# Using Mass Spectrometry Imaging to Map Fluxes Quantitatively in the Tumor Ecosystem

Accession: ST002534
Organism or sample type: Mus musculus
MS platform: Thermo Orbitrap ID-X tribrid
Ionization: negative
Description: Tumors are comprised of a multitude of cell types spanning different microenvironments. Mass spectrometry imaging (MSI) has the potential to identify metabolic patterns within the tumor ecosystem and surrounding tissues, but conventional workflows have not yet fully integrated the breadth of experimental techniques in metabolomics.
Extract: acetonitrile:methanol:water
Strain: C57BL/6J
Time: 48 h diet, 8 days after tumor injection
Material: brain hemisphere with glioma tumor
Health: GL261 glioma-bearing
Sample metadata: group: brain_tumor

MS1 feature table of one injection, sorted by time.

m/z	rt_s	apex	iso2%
135.045	625	2.0e3	-
192.911	625	1.7e3	-
83.025	627	5.9e3	-
96.970	627	5.5e3	-
235.923	627	4.8e3	-
97.041	627	2.0e3	-
124.040	627	1.9e3	-
372.868	627	1.9e3	-
171.139	627	1.9e3	-
493.836	627	1.9e3	-
572.812	629	7.5e3	-
133.014	629	7.5e3	-
178.051	629	4.0e3	-
107.934	629	3.3e3	-
117.019	629	3.0e3	-
93.009	629	2.3e3	-
470.854	629	1.8e3	-
176.961	631	9.2e3	-
125.900	631	3.6e3	-
726.795	631	3.2e3	-
483.849	631	1.8e3	-
129.019	631	1.8e3	-
312.901	633	1.1e4	-
123.902	633	7.9e3	-
138.935	633	6.4e3	-
105.936	633	6.1e3	-
724.831	633	4.0e3	-
80.965	633	3.1e3	-
594.794	633	2.5e3	-
116.072	633	2.2e3	-
80.975	633	1.6e3	-
702.850	633	1.4e3	-
94.991	635	6.2e3	-
238.892	635	5.7e3	-
173.494	635	5.3e3	-
98.025	635	5.1e3	-
121.041	635	3.3e3	-
91.040	635	3.0e3	-
179.056	635	2.4e3	-
111.020	635	1.8e3	-
90.028	637	3.9e3	-
75.009	637	3.3e3	-
118.918	637	2.0e3	-
82.030	637	1.9e3	-
116.959	637	1.6e3	-
78.967	637	1.3e3	-
94.990	639	8.8e3	-
95.980	639	7.9e3	-
133.014	639	7.3e3	-
87.009	639	5.6e3	-
88.988	639	4.1e3	-
121.029	639	3.5e3	-
236.920	639	3.1e3	-
80.965	639	2.6e3	-
390.878	639	2.2e3	-
135.045	639	2.2e3	-
130.051	639	1.8e3	-
648.821	639	1.7e3	-
136.040	639	1.7e3	-
537.875	639	1.4e3	-
173.496	641	5.2e3	-
99.020	641	3.8e3	-
115.040	641	1.9e3	-
129.056	641	1.6e3	-
111.020	641	1.5e3	-
162.982	643	2.4e3	-
350.914	645	1.4e4	-
130.087	645	3.5e3	-
666.858	645	2.6e3	-
94.990	647	7.3e3	-
117.929	647	2.7e3	-
760.901	647	2.3e3	-
746.808	647	2.1e3	-
96.009	647	2.1e3	-
179.056	647	1.9e3	-
472.857	647	1.9e3	-
253.218	647	1.8e3	-
770.758	647	1.7e3	-
274.877	647	1.7e3	-
538.859	647	1.6e3	-
102.020	647	1.5e3	-
242.978	647	1.4e3	-
101.024	649	1.7e4	-
123.902	649	6.0e3	-
96.960	649	5.5e3	-
86.025	649	1.4e3	-
87.045	649	1.4e3	-
83.025	651	6.3e3	-
157.123	651	5.4e3	-
659.813	651	1.5e3	-
559.857	651	1.5e3	-
726.795	653	2.7e3	-
86.975	655	2.1e4	-
234.920	655	7.5e3	-
93.019	655	5.8e3	-
93.000	655	5.8e3	-
91.040	655	4.1e3	-
178.051	655	4.0e3	-
74.025	655	3.3e3	-
115.040	655	2.3e3	-
